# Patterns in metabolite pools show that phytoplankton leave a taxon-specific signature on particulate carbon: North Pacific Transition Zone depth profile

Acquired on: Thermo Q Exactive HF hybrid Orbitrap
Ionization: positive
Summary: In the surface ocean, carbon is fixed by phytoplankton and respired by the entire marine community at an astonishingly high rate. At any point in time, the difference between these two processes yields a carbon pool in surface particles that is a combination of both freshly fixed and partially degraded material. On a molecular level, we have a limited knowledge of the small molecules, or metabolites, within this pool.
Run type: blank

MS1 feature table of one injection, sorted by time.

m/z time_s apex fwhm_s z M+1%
456.885 448 1.3e5 27 - -
127.070 448 1.2e5 55 - -
172.181 448 1.2e5 11 - -
221.035 448 9.3e4 15 - -
288.192 448 9.0e4 16 - -
114.067 448 9.0e4 80 - -
152.047 448 7.9e4 5 - -
299.160 448 7.3e4 30 - -
167.082 448 7.1e4 38 - -
413.778 448 6.9e4 16 - -
113.091 448 1.9e5 67 - -
227.511 448 1.2e5 11 - -
105.043 448 1.0e5 23 - -
323.175 448 6.8e4 97 - -
191.093 448 6.7e4 26 - -
118.154 449 2.2e5 5 - -
867.340 449 1.5e5 36 - -
195.121 449 6.4e4 11 - -
118.182 450 1.8e5 6 - -
205.127 450 1.8e5 18 - -
118.020 450 1.4e5 4 - -
118.053 450 1.1e5 19 - -
158.154 450 9.6e4 32 - -
498.147 450 8.9e4 9 - -
422.184 450 8.7e4 81 - -
107.061 450 7.4e4 19 - -
89.108 450 5.8e4 59 - -
175.087 450 5.3e4 52 - -
82.066 450 4.6e4 8 - -
658.251 451 1.7e5 41 - -
129.077 451 1.0e5 26 - -
350.612 451 9.0e4 5 - -
246.134 451 8.0e4 4 - -
336.613 451 7.8e4 30 - -
60.082 451 5.7e4 32 - -
198.113 451 4.5e4 17 - -
199.181 451 4.3e4 26 - -
656.755 452 1.8e5 22 1 58
236.073 452 1.7e5 118 - -
75.056 452 9.3e4 336 - -
161.092 452 7.8e4 36 - -
453.150 452 7.2e4 7 - -
558.695 452 4.8e4 10 - -
149.014 453 9.3e4 36 - -
458.883 453 9.0e4 43 - -
193.109 453 7.3e4 28 - -
180.113 453 6.7e4 60 - -
149.931 453 5.4e4 54 - -
91.095 453 4.4e4 24 - -
183.077 454 1.7e5 20 - -
166.108 454 6.7e4 26 - -
243.207 454 4.8e4 7 - -
290.086 454 4.8e4 6 - -
252.049 454 4.7e4 10 - -
551.709 455 1.7e5 39 - -
114.128 455 5.9e4 54 - -
189.002 455 3.8e4 6 - -
186.039 455 3.8e4 6 - -
230.150 455 3.6e4 7 - -
240.143 456 6.7e4 60 - -
85.040 456 5.5e4 63 - -
191.129 456 5.0e4 20 - -
181.053 456 4.9e4 13 - -
149.060 456 3.6e4 13 - -
244.133 456 3.6e4 8 - -
155.082 457 7.4e4 57 - -
313.144 457 5.2e4 21 - -
329.280 457 4.7e4 49 - -
64.065 457 4.6e4 11 - -
164.093 457 4.5e4 8 - -
234.134 457 3.4e4 6 - -
380.174 458 5.9e4 42 - -
340.620 458 5.2e4 6 - -
173.092 458 4.7e4 16 - -
153.139 458 3.8e4 15 - -
98.097 458 3.7e4 12 - -
128.082 459 2.3e5 343 - -
102.067 459 1.5e5 303 - -
156.991 459 9.4e4 8 - -
181.097 459 7.3e4 133 - -
88.051 459 6.1e4 94 - -
176.082 459 5.4e4 28 - -
226.108 459 5.2e4 13 - -
167.118 459 5.0e4 24 - -
269.035 459 5.0e4 53 - -
260.113 459 4.6e4 9 - -
173.129 459 4.6e4 11 - -
261.160 459 4.5e4 47 - -
145.097 459 4.5e4 15 - -
439.211 459 4.2e4 7 - -
184.108 459 4.1e4 9 - -
95.086 459 4.0e4 16 - -
156.113 459 3.3e4 8 - -
199.079 459 3.2e4 4 - -
155.073 459 9.4e4 20 - -
231.124 459 5.7e4 60 - -
192.113 459 5.7e4 57 - -
214.119 459 5.4e4 45 - -
396.169 459 4.7e4 13 - -
210.076 459 4.5e4 28 - -
113.035 459 4.1e4 20 - -
133.032 460 1.5e5 21 - -
364.165 460 8.4e4 17 - -
162.103 460 7.0e4 45 - -
229.118 460 6.1e4 55 - -
107.072 461 1.3e5 20 - -
316.162 461 4.4e4 13 - -
194.093 461 4.0e4 12 - -
136.076 461 3.8e4 8 - -
142.123 461 3.6e4 7 - -
178.098 462 6.6e4 88 - -
172.097 462 3.8e4 12 - -
115.051 463 5.9e4 98 - -
594.148 463 5.2e4 30 - -
171.084 463 4.8e4 50 - -
105.045 463 4.0e4 12 - -
339.921 463 4.0e4 9 - -
177.055 463 3.9e4 11 - -
243.207 463 3.9e4 24 - -
128.071 464 5.6e4 48 - -
183.113 464 4.0e4 9 - -
120.066 464 3.9e4 11 - -
382.058 465 1.3e5 32 - -
193.020 465 1.1e5 15 - -
170.970 465 9.1e4 30 - -
171.077 465 5.1e4 13 - -
284.197 465 5.1e4 50 - -
249.123 465 4.4e4 17 - -
196.144 465 4.3e4 16 - -
189.961 465 3.4e4 9 - -
188.092 465 3.2e4 5 - -
93.045 465 3.1e4 20 - -
130.050 466 1.7e5 14 - -
138.137 466 1.7e5 17 - -
285.030 466 4.8e4 24 - -
152.118 466 4.5e4 14 - -
137.108 466 4.4e4 15 - -
141.034 466 4.1e4 8 - -
160.108 466 4.0e4 12 - -
64.065 466 3.6e4 7 - -
317.135 467 1.6e5 18 - -
142.086 467 1.2e5 130 - -
151.062 467 5.2e4 22 - -
132.077 467 5.1e4 48 - -
165.077 467 4.4e4 37 - -
189.124 467 4.2e4 17 - -
285.181 467 3.8e4 19 - -
288.290 467 3.6e4 10 - -
204.113 467 3.5e4 6 - -
111.075 467 3.2e4 8 - -
223.977 468 8.9e4 56 - -
98.061 468 6.2e4 116 - -
145.076 468 4.8e4 46 - -
222.134 468 4.3e4 9 - -
169.072 468 3.7e4 15 - -
122.060 468 3.5e4 11 - -
288.145 468 3.3e4 10 - -
137.130 469 5.5e4 14 - -
234.134 469 4.4e4 13 - -
117.103 469 3.8e4 18 - -
232.138 469 3.5e4 7 - -
138.090 469 3.2e4 12 - -
93.138 470 1.7e5 15 - -
92.132 471 5.4e4 15 - -
158.118 471 5.0e4 21 - -
107.050 471 4.9e4 10 - -
480.176 471 4.3e4 8 - -
442.157 471 4.1e4 9 - -
314.146 471 3.8e4 15 - -
211.144 471 3.8e4 11 - -
193.144 471 3.5e4 7 - -
230.150 471 3.4e4 15 - -
130.061 471 3.2e4 7 - -
330.141 472 1.3e5 19 - -
218.139 472 9.3e4 22 - -
105.066 472 8.3e4 174 - -
146.081 472 7.5e4 18 - -
167.154 472 6.6e4 62 - -
153.066 472 5.8e4 54 - -
244.119 472 5.1e4 42 - -
312.910 472 4.2e4 41 - -
142.123 472 3.4e4 5 - -
350.231 472 3.2e4 6 - -
213.094 473 2.3e5 32 - -
152.071 473 1.5e5 19 - -
519.156 473 1.3e5 33 - -
730.243 473 5.0e4 6 - -
216.124 473 4.5e4 27 - -
149.071 473 4.4e4 23 - -
128.107 473 4.3e4 17 - -
115.095 473 4.2e4 9 - -
356.938 473 3.8e4 7 - -
135.067 474 7.3e4 84 - -
547.701 474 4.8e4 9 - -
155.118 474 4.8e4 20 - -
139.053 475 1.2e5 13 - -
202.084 475 6.1e4 13 - -
502.158 475 5.6e4 14 - -
196.108 475 4.7e4 56 - -
113.084 475 4.6e4 27 - -
82.066 475 4.1e4 22 - -
122.097 475 3.6e4 16 - -
291.070 476 1.6e5 25 - -
274.151 476 1.4e5 77 - -
133.076 476 7.3e4 19 - -
374.101 476 6.1e4 11 - -
625.699 476 5.6e4 33 - -
340.620 476 4.5e4 15 - -
184.108 476 4.1e4 7 - -
138.091 476 3.6e4 11 - -
222.113 477 2.2e5 72 - -
315.158 477 1.8e5 57 - -
127.062 477 1.3e5 129 - -
412.113 477 1.2e5 13 - -
113.000 477 8.7e4 14 - -
123.021 477 7.9e4 11 - -
332.156 477 7.4e4 11 - -
153.102 477 6.7e4 117 - -
142.061 477 4.3e4 16 - -
202.108 477 4.2e4 26 - -
163.013 477 4.1e4 7 - -
240.123 477 3.3e4 13 - -
101.060 477 3.1e4 8 - -
172.133 478 1.2e5 25 - -
434.095 478 1.1e5 12 - -
93.058 478 5.5e4 24 - -
169.127 478 4.6e4 19 - -
243.135 478 3.7e4 18 - -
160.133 479 1.9e5 16 - -
645.183 479 9.9e4 12 - -
249.124 479 4.6e4 8 - -
174.124 479 4.0e4 21 - -
205.097 479 2.3e5 16 - -
262.078 479 2.2e5 12 - -
413.611 479 7.4e4 32 - -
223.007 479 7.4e4 10 - -
121.068 479 7.0e4 13 - -
102.075 479 6.5e4 118 - -
246.083 479 5.0e4 10 - -
145.097 479 4.8e4 31 - -
164.118 479 4.6e4 33 - -
131.163 479 4.5e4 45 - -
256.166 479 4.3e4 36 - -
137.637 479 4.2e4 10 - -
275.144 480 8.4e4 104 - -
193.002 480 5.0e4 50 - -
192.123 480 4.9e4 7 - -
137.107 480 4.1e4 17 - -
191.128 480 4.0e4 18 - -
156.102 480 3.5e4 8 - -
219.124 480 3.4e4 9 - -
150.091 480 3.3e4 14 - -
191.089 481 1.0e5 14 - -
545.174 481 5.2e4 8 - -
173.092 481 4.3e4 12 - -
209.092 481 4.3e4 11 - -
144.066 481 4.3e4 7 - -
159.077 481 4.2e4 13 - -
138.475 481 4.1e4 9 - -
208.116 482 1.3e5 16 - -
519.657 482 5.0e4 17 - -
188.128 482 4.5e4 35 - -
252.048 482 4.4e4 23 - -
176.118 482 3.4e4 11 - -
115.095 482 3.4e4 11 - -
178.986 482 3.4e4 19 - -
188.038 483 1.9e5 12 - -
186.113 483 1.3e5 16 - -
225.079 483 6.8e4 18 - -
520.156 483 5.2e4 24 - -
332.186 483 3.4e4 11 - -
169.109 483 3.4e4 13 - -
593.146 484 1.9e5 33 - -
804.233 484 9.2e4 29 - -
194.129 484 4.1e4 24 - -
218.129 484 3.2e4 15 - -
177.094 485 4.8e4 7 - -
105.045 485 4.6e4 34 - -
194.093 485 3.9e4 18 - -
163.075 486 4.7e4 17 - -
152.128 487 5.5e4 63 - -
114.055 487 4.9e4 26 - -
222.149 487 4.7e4 18 - -
226.108 487 4.1e4 5 - -
115.076 487 4.1e4 10 - -
127.050 488 1.6e5 19 - -
152.047 488 7.8e4 42 - -
117.103 488 3.4e4 12 - -
217.155 488 7.0e4 17 - -
97.065 488 4.4e4 14 - -
110.080 488 4.3e4 14 - -
91.095 488 4.0e4 25 - -
624.700 489 1.0e5 36 2 60
204.087 489 8.3e4 23 - -
182.067 489 6.0e4 12 - -
634.271 489 5.0e4 32 - -
356.280 489 4.5e4 25 - -
243.207 489 3.8e4 4 - -
256.059 490 1.1e5 42 - -
279.159 490 5.9e4 58 - -
487.178 490 5.0e4 8 - -
216.098 490 4.6e4 15 - -
167.118 490 4.3e4 25 - -
120.066 490 4.1e4 12 - -
657.752 490 3.1e4 9 - -
477.163 491 1.7e5 13 - -
140.118 491 1.3e5 181 - -
336.613 491 7.9e4 41 - -
183.113 491 4.3e4 12 - -
122.097 491 3.8e4 13 - -
339.920 491 3.7e4 21 - -
153.139 491 3.4e4 15 - -
316.285 491 3.3e4 6 - -
266.075 492 1.1e5 10 - -
170.093 492 6.0e4 64 - -
222.097 492 4.6e4 15 - -
173.129 492 3.6e4 7 - -
445.274 492 3.6e4 18 - -
107.050 492 3.3e4 6 - -
169.097 493 1.1e5 23 - -
216.124 493 4.8e4 7 - -
340.619 494 6.2e4 9 - -
453.150 494 5.6e4 15 - -
163.087 494 5.5e4 50 - -
205.109 494 5.3e4 14 - -
186.076 494 5.2e4 20 - -
498.147 494 4.8e4 6 - -
547.701 494 4.5e4 11 - -
180.088 494 4.4e4 12 - -
196.144 494 4.2e4 10 - -
152.118 494 3.9e4 8 - -
219.124 494 3.4e4 18 - -
82.066 494 3.4e4 8 - -
164.093 494 3.3e4 14 - -
204.113 494 3.3e4 9 - -
552.209 495 5.7e4 15 - -
185.092 496 1.7e5 18 - -
97.065 496 3.3e4 4 - -
64.065 496 3.3e4 16 - -
227.510 497 4.9e4 26 - -
176.111 498 1.3e5 27 - -
266.088 498 1.3e5 13 - -
144.085 498 1.1e5 15 - -
122.097 498 4.1e4 6 - -
174.113 498 1.4e5 28 - -
176.092 498 1.3e5 16 - -
187.108 498 1.0e5 133 - -
285.030 498 4.7e4 18 - -
164.101 498 4.6e4 5 - -
172.110 498 3.8e4 7 - -
84.058 499 1.0e5 28 - -
243.207 499 5.3e4 22 - -
256.166 499 4.1e4 6 - -
73.077 499 4.0e4 8 - -
414.989 499 3.9e4 6 - -
222.149 500 4.3e4 8 - -
335.164 500 4.2e4 6 - -
190.013 502 1.7e5 14 - -
178.108 502 5.9e4 23 - -
273.131 503 1.5e5 9 - -
520.690 503 1.2e5 11 2 47
407.109 503 6.6e4 14 - -
159.065 503 6.4e4 13 - -
198.113 503 4.7e4 6 - -
236.910 503 4.2e4 23 - -
178.986 503 3.1e4 8 - -
110.035 504 1.6e5 12 - -
215.065 504 1.0e5 14 - -
105.074 504 9.3e4 58 - -
163.110 504 9.1e4 16 - -
626.233 504 8.6e4 15 - -
255.120 504 7.7e4 14 - -
168.065 504 6.7e4 27 - -
95.086 504 4.4e4 9 - -
255.005 504 3.5e4 4 - -
227.510 505 7.2e4 21 - -
90.056 505 6.9e4 57 - -
146.053 505 6.2e4 9 - -
197.115 506 1.9e5 13 - -
181.127 506 1.6e5 31 - -
196.021 506 1.3e5 12 - -
206.139 506 8.2e4 19 - -
270.121 506 8.0e4 14 - -
313.143 506 6.2e4 29 - -
89.035 506 5.4e4 59 - -
60.056 506 4.4e4 21 - -
130.967 507 2.3e5 107 - -
214.127 507 5.8e4 107 - -
626.735 507 5.6e4 9 - -
137.107 507 5.5e4 18 - -
201.087 507 3.7e4 10 - -
531.681 508 7.8e4 7 - -
136.022 508 4.9e4 28 - -
415.146 508 4.8e4 10 - -
228.080 508 4.7e4 10 - -
187.004 508 4.6e4 25 - -
251.054 508 4.1e4 9 - -
242.033 508 1.4e5 14 - -
169.072 508 7.0e4 14 - -
138.091 508 5.7e4 14 - -
